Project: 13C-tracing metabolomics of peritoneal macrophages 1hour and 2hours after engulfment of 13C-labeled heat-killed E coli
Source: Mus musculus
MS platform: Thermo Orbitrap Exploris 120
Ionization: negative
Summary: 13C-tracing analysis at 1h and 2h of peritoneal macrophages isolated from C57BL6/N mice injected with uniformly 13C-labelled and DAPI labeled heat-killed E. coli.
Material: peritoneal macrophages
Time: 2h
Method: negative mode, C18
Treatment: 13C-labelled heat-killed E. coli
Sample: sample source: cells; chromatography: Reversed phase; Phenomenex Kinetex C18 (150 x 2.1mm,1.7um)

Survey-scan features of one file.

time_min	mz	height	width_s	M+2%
3.00	518.281	1.1e5	2	-
3.00	765.527	9.9e4	5	-
3.00	698.512	9.1e4	2	-
3.00	654.442	8.4e4	2	-
3.00	429.245	6.8e4	2	-
3.00	177.913	6.1e5	21	-
3.00	369.268	5.9e5	5	-
3.00	83.025	5.9e5	3	-
3.00	146.997	2.6e5	9	-
3.00	509.330	1.8e5	5	-
3.00	127.341	1.6e5	2	-
3.00	797.554	1.5e5	3	-
3.00	194.906	1.3e5	6	-
3.01	161.022	2.1e5	2	-
3.01	160.937	1.5e5	4	-
3.01	686.973	1.0e5	5	-
3.01	338.237	7.6e4	4	-
3.01	714.508	1.6e5	24	-
3.01	850.469	9.8e4	8	-
3.02	445.256	2.1e5	3	-
3.02	341.044	1.6e5	9	-
3.02	663.505	1.5e5	4	-
3.02	365.241	1.4e5	3	-
3.02	121.030	1.1e5	3	-
3.02	313.165	9.3e4	10	-
3.02	529.297	9.0e4	5	-
3.02	345.174	8.5e4	2	-
3.02	75.395	6.8e4	2	-
3.02	160.937	1.9e5	2	-
3.02	469.309	1.8e5	1	-
3.02	778.575	1.6e5	5	-
3.02	315.189	1.5e5	2	-
3.02	315.254	1.4e5	4	-
3.02	790.539	1.1e5	5	-
3.02	601.582	1.1e5	2	-
3.03	417.341	6.3e5	4	-
3.03	271.287	5.1e5	2	-
3.03	65.059	5.0e5	2	-
3.03	495.318	3.8e5	3	-
3.03	301.238	2.9e5	2	-
3.03	374.132	2.1e5	2	-
3.03	533.455	1.7e5	2	-
3.03	127.341	1.5e5	1	-
3.03	88.004	1.2e5	7	-
3.03	128.035	1.0e5	10	-
3.03	311.981	7.6e4	3	-
3.03	497.314	7.0e4	2	-
3.03	561.438	3.8e5	3	-
3.03	138.890	3.4e5	6	-
3.03	313.192	3.2e5	3	-
3.03	896.587	2.9e5	5	32
3.03	269.280	2.4e5	2	-
3.03	256.233	2.2e5	2	-
3.03	65.170	1.5e5	2	-
3.03	411.288	1.3e5	5	-
3.03	402.142	1.3e5	6	-
3.03	91.816	1.2e5	4	-
3.03	768.553	1.1e5	5	-
3.03	789.592	1.0e5	2	-
3.03	82.972	1.0e5	3	-
3.03	686.470	9.8e4	3	-
3.03	621.404	8.6e4	2	-
3.04	889.580	1.7e5	4	-
3.04	114.020	8.4e4	2	-
3.04	682.591	7.9e4	4	-
3.04	418.344	2.3e5	2	-
3.04	407.061	1.2e5	6	-
3.04	423.145	1.1e5	5	-
3.04	835.532	9.8e4	1	-
3.04	734.435	9.5e4	2	-
3.04	592.337	9.0e4	3	-
3.04	65.482	7.4e4	4	-
3.05	509.385	2.9e5	3	-
3.05	121.016	1.1e5	18	-
3.05	790.595	1.1e5	2	-
3.05	337.018	1.1e5	5	-
3.05	144.041	1.0e5	5	-
3.05	365.245	2.4e5	8	-
3.05	596.348	1.8e5	6	-
3.05	709.964	1.1e5	2	-
3.05	366.283	9.2e4	2	-
3.05	793.557	8.2e4	2	-
3.06	483.328	2.6e5	17	-
3.06	134.891	1.8e5	2	-
3.06	781.571	1.2e5	6	-
3.06	819.496	1.1e5	2	-
3.06	115.004	9.1e4	4	-
3.06	850.647	7.9e4	2	-
3.06	551.363	6.9e4	2	-
3.06	369.268	5.1e5	3	-
3.06	345.168	3.2e5	27	-
3.06	179.910	2.7e5	18	-
3.06	293.179	1.7e5	10	-
3.06	127.341	1.6e5	2	-
3.06	797.557	1.4e5	2	-
3.06	913.581	1.1e5	2	-
3.06	327.180	8.7e4	4	-
3.06	761.515	8.4e4	5	-
3.06	365.300	7.9e4	2	-
3.06	112.015	7.0e4	3	-
3.06	501.248	6.8e4	3	-
3.07	790.539	9.6e4	1	-
3.07	827.580	9.4e4	2	-
3.07	429.245	9.0e4	2	-
3.07	317.225	6.5e5	2	31
3.07	377.237	3.9e5	2	-
3.07	755.641	1.7e5	2	-
3.07	365.239	1.2e5	2	-
3.07	699.478	9.0e4	2	-
3.07	398.258	8.8e4	4	-
3.07	448.187	7.9e4	2	-
3.08	899.601	1.6e5	4	-
3.08	521.333	1.3e5	2	-
3.08	151.874	1.3e5	16	-
3.08	365.253	5.8e5	9	-
3.08	511.335	1.6e5	4	-
3.08	160.911	1.2e5	16	-
3.08	349.073	1.1e5	5	-
3.08	525.357	8.3e4	4	-
3.09	681.543	1.2e5	3	-
3.09	457.275	7.6e4	2	-
3.09	177.913	6.4e5	25	-
3.09	538.396	9.9e4	7	-
3.09	509.385	2.9e5	3	-
3.09	389.325	2.0e5	5	-
3.09	573.323	1.6e5	5	-
3.09	80.002	1.5e5	4	-
3.09	673.463	1.2e5	7	-
3.09	255.088	1.0e5	2	-
3.09	91.816	1.0e5	1	-
3.09	97.328	9.9e4	6	-
3.09	336.966	7.8e4	2	-
3.10	275.071	1.9e5	4	-
3.10	345.174	1.1e5	15	-
3.10	680.472	1.1e5	5	-
3.10	611.329	8.4e4	5	-
3.10	421.157	7.0e4	4	-
3.10	409.291	2.7e5	14	-
3.11	734.535	9.4e4	4	-
3.11	413.231	8.8e4	1	-
3.11	83.025	7.6e4	1	-
3.11	650.305	6.8e4	2	-
3.12	724.519	3.6e5	19	-
3.12	149.995	1.6e5	6	-
3.12	740.500	1.1e5	3	-
3.12	162.866	1.1e5	3	-
3.12	728.559	7.1e4	3	-
3.12	433.167	3.4e5	17	-
3.12	797.555	1.6e5	2	-
3.12	80.280	1.1e5	25	-
3.12	480.309	1.0e5	6	-
3.12	682.590	8.5e4	6	-
3.12	127.841	8.0e4	2	-
3.13	844.644	1.9e5	7	-
3.13	581.401	1.2e5	4	-
3.13	114.020	1.2e5	2	-
3.13	91.816	9.7e4	3	-
3.13	160.937	2.0e5	6	-
3.13	121.016	1.1e5	2	-
3.13	343.181	8.4e4	3	-
3.13	705.580	7.9e4	2	-
3.13	493.188	7.2e4	2	-
3.14	799.549	1.6e5	3	-
3.14	392.317	1.1e5	9	-
3.14	100.934	1.1e5	13	-
3.14	338.237	9.0e4	7	-
3.14	175.080	8.4e4	3	-
3.14	307.264	3.8e5	3	-
3.14	135.902	1.8e5	4	-
3.14	740.538	1.3e5	4	-
3.14	389.287	1.0e5	3	-
3.14	772.529	1.0e5	2	-
3.14	174.840	8.8e4	4	-
3.14	419.133	7.9e4	3	-
3.14	395.239	7.9e4	2	-
3.14	215.092	7.6e4	2	-
3.14	551.363	1.2e5	8	-
3.14	307.195	1.2e5	3	-
3.14	682.546	1.1e5	1	-
3.14	484.330	8.3e4	5	-
3.14	180.034	8.1e4	2	-
3.15	780.472	1.5e5	11	-
3.15	458.261	1.1e5	5	-
3.15	457.275	7.9e4	2	-
3.15	700.485	7.7e4	1	-
3.15	565.245	1.1e5	6	-
3.15	339.231	9.2e4	4	-
3.15	149.905	8.2e4	2	-
3.16	347.094	6.6e5	52	-
3.16	648.308	2.0e5	17	-
3.16	499.250	1.8e5	9	-
3.16	156.866	1.7e5	24	-
3.16	366.222	1.4e5	8	-
3.16	187.098	1.3e5	3	-
3.16	871.691	1.2e5	3	-
3.16	586.531	1.1e5	3	-
3.16	160.943	1.1e5	4	-
3.16	768.552	8.2e4	4	-
3.16	281.129	7.4e4	4	-
3.16	411.170	7.1e4	5	-
3.16	669.298	3.0e5	39	-
3.16	289.070	2.3e5	9	-
3.16	157.863	2.2e5	36	-
3.16	65.260	2.2e5	64	-
3.16	80.975	2.0e5	7	-
3.16	481.115	1.7e5	4	-
3.16	821.566	1.3e5	2	-
3.16	89.024	1.3e5	8	-
3.16	575.248	1.2e5	15	-
3.16	516.956	1.1e5	2	-
3.16	337.018	1.1e5	6	-
3.16	398.258	1.0e5	2	-
3.16	174.042	7.8e4	2	-
3.17	481.331	6.4e5	69	-
3.17	276.054	4.9e5	17	-
3.17	585.360	4.8e5	42	-
3.17	601.355	4.3e5	21	50
3.17	403.138	3.5e5	42	-
3.17	160.937	2.5e5	1	-
3.17	278.050	2.2e5	6	-
3.17	202.970	1.8e5	13	-
3.17	255.088	1.5e5	3	-
3.17	351.231	1.5e5	8	-
3.17	266.151	1.3e5	22	-
3.17	96.922	1.2e5	12	-
3.17	850.469	1.1e5	2	-
3.17	144.041	9.6e4	2	-
3.17	65.482	9.6e4	11	-
3.17	178.067	8.1e4	2	-
3.17	818.592	7.5e4	2	-
3.17	367.246	2.7e5	3	-
3.17	161.914	1.7e5	14	-
3.17	365.289	1.6e5	8	-
3.17	470.261	1.4e5	11	-
3.17	773.533	1.3e5	4	-
3.17	722.471	1.1e5	3	-
3.17	446.171	1.1e5	9	-
3.17	781.572	1.0e5	10	-
3.17	445.256	8.4e4	4	-
3.17	781.475	8.2e4	2	-
3.17	808.504	7.9e4	4	-
3.18	868.608	1.2e5	4	-
3.18	525.357	1.1e5	4	-
3.18	146.035	7.9e4	2	-
3.18	125.900	1.4e5	22	-
3.18	335.021	2.4e5	36	-
3.18	422.151	2.1e5	7	-
3.18	91.816	9.8e4	10	-
3.18	397.235	8.0e4	3	-
3.19	369.269	5.6e5	8	-
3.19	509.386	3.2e5	2	-
3.19	370.262	3.1e5	22	-
3.19	378.294	1.1e5	4	-
3.19	734.435	1.0e5	8	-
3.19	761.534	9.0e4	2	-
3.19	529.297	8.0e4	4	-
3.19	731.436	4.0e5	35	-
3.19	349.091	3.7e5	31	-
3.19	423.145	1.4e5	9	-
3.19	687.478	1.3e5	2	-
3.19	796.562	1.2e5	4	-
3.19	521.219	8.4e4	8	-
3.20	699.516	1.0e5	3	-
3.20	269.249	2.4e5	4	-
3.20	819.496	1.1e5	11	-
3.20	336.966	8.9e4	2	-
3.21	154.869	2.6e5	10	-
3.21	160.937	2.0e5	6	-
3.21	127.341	1.8e5	12	-
3.21	645.131	1.4e5	1	-
3.21	513.303	1.1e5	3	-
3.21	309.174	1.1e5	11	-
3.21	564.251	1.0e5	5	-
3.21	698.973	9.9e4	3	-
3.21	501.248	9.9e4	2	-
3.21	229.067	9.5e4	2	-
3.21	791.543	8.6e4	4	-
3.21	371.138	8.2e4	2	-
3.21	141.936	7.8e4	3	-
3.21	447.245	7.3e4	3	-
3.21	343.177	2.4e5	25	-
3.21	435.164	1.8e5	12	-
3.21	128.035	1.3e5	4	-
3.21	647.128	1.2e5	2	-
3.21	180.034	1.1e5	4	-
3.21	680.973	1.0e5	3	-
3.21	305.216	8.9e4	2	-
3.21	559.308	8.6e4	2	-
3.21	118.970	7.4e4	2	-
3.22	420.153	3.4e5	21	-
3.22	273.075	3.0e5	33	-
3.22	591.343	1.3e5	2	-
3.22	72.993	1.2e5	12	-
3.22	383.257	1.2e5	17	-
3.22	756.568	1.2e5	6	-
3.22	611.329	9.7e4	2	-
3.22	237.098	6.9e4	2	-
3.22	699.478	1.8e5	2	-
3.22	673.463	1.3e5	2	-
3.22	758.575	1.3e5	2	-
3.22	299.045	1.1e5	3	-
3.22	411.288	1.0e5	9	-
3.22	125.900	1.0e5	2	-
3.22	597.369	8.6e4	6	-
3.22	197.077	7.4e4	2	-
3.23	509.386	3.2e5	2	-
3.23	797.554	1.4e5	4	-
3.23	457.275	9.2e4	3	-
3.23	677.449	8.1e4	3	-
3.23	755.564	7.1e4	3	-
3.23	752.552	3.1e5	12	-
3.23	824.647	1.3e5	9	-
3.23	871.691	1.2e5	5	-
3.23	443.232	9.3e4	2	-
3.23	705.580	8.5e4	4	-
3.23	419.169	7.4e4	3	-
3.23	443.268	6.9e4	2	-
3.23	518.281	1.3e5	16	-
3.23	509.394	1.3e5	2	-
3.23	852.612	1.2e5	25	-
3.23	147.019	1.2e5	8	-
3.24	772.529	1.4e5	5	-
3.24	349.073	9.8e4	6	-
3.24	760.581	9.6e4	4	-
3.24	796.466	7.6e4	3	-
3.24	753.588	7.4e4	3	-
3.24	148.994	7.1e4	3	-
3.24	479.118	2.4e5	9	-
3.24	818.548	1.5e5	7	-
3.25	611.384	2.3e5	1	-
3.25	830.566	2.1e5	2	-
3.25	740.517	1.9e5	15	-
3.25	767.520	1.4e5	3	-
3.25	407.060	1.1e5	9	-
3.25	941.612	9.7e4	3	-
3.25	281.249	8.9e4	4	-
3.25	501.248	8.7e4	5	-
3.25	277.057	8.4e4	6	-
3.25	799.555	7.5e4	1	-
3.25	722.471	1.2e5	2	-
3.25	151.874	1.1e5	6	-
3.25	523.341	1.0e5	5	-
3.25	166.994	1.0e5	2	-
3.25	538.396	9.2e4	6	-
3.26	121.016	9.6e4	6	-
3.26	395.239	8.1e4	2	-
3.26	417.322	1.6e5	2	-
3.26	147.959	1.1e5	12	-
3.26	650.305	1.0e5	2	-
3.26	425.071	7.1e4	2	-
3.26	753.549	6.7e4	2	-
3.27	482.334	2.1e5	7	-
3.27	178.067	1.2e5	8	-
3.27	845.631	1.2e5	2	-
3.27	481.115	1.1e5	8	-
3.27	774.636	1.0e5	3	-
3.27	768.553	1.0e5	3	-
3.27	97.328	1.0e5	6	-
3.27	558.333	9.8e4	5	-
3.27	119.947	9.1e4	3	-
3.27	467.232	7.5e4	2	-
3.27	91.317	2.2e5	1	-
3.27	513.303	1.3e5	2	-
3.27	471.274	1.2e5	8	-
3.27	396.296	1.2e5	3	-
3.27	682.547	1.1e5	5	-
3.27	825.565	8.9e4	3	-
3.28	369.268	5.2e5	4	-
3.28	365.236	1.2e5	8	-
3.28	125.900	1.1e5	3	-
3.28	796.579	1.0e5	2	-
3.28	309.174	9.8e4	4	-
3.28	458.261	9.1e4	5	-
3.28	378.294	8.2e4	2	-
3.28	185.028	2.9e5	28	-
3.28	768.512	1.0e5	2	-
3.28	403.325	9.9e4	12	-
3.28	521.219	9.5e4	5	-
3.28	599.544	2.3e5	2	-
3.28	803.556	2.0e5	19	-
3.28	629.368	1.8e5	4	-
3.28	734.436	1.1e5	7	-
3.28	761.515	9.9e4	2	-
3.28	521.397	9.2e4	3	-
3.28	688.581	8.5e4	4	-
3.28	631.365	8.0e4	3	-
3.29	509.386	3.5e5	3	-
3.29	759.578	3.2e5	18	-
3.29	389.296	2.1e5	6	-
3.29	402.141	1.9e5	2	-
3.29	398.258	1.0e5	6	-
3.29	147.019	9.9e4	2	-
3.29	565.245	9.8e4	1	-
3.29	446.171	7.6e4	3	-
3.29	515.362	7.4e4	1	-
3.29	766.516	3.0e5	20	-
3.29	417.172	1.8e5	6	-
3.29	758.576	1.5e5	2	-
3.29	774.544	1.4e5	3	-
3.29	699.981	1.2e5	3	-
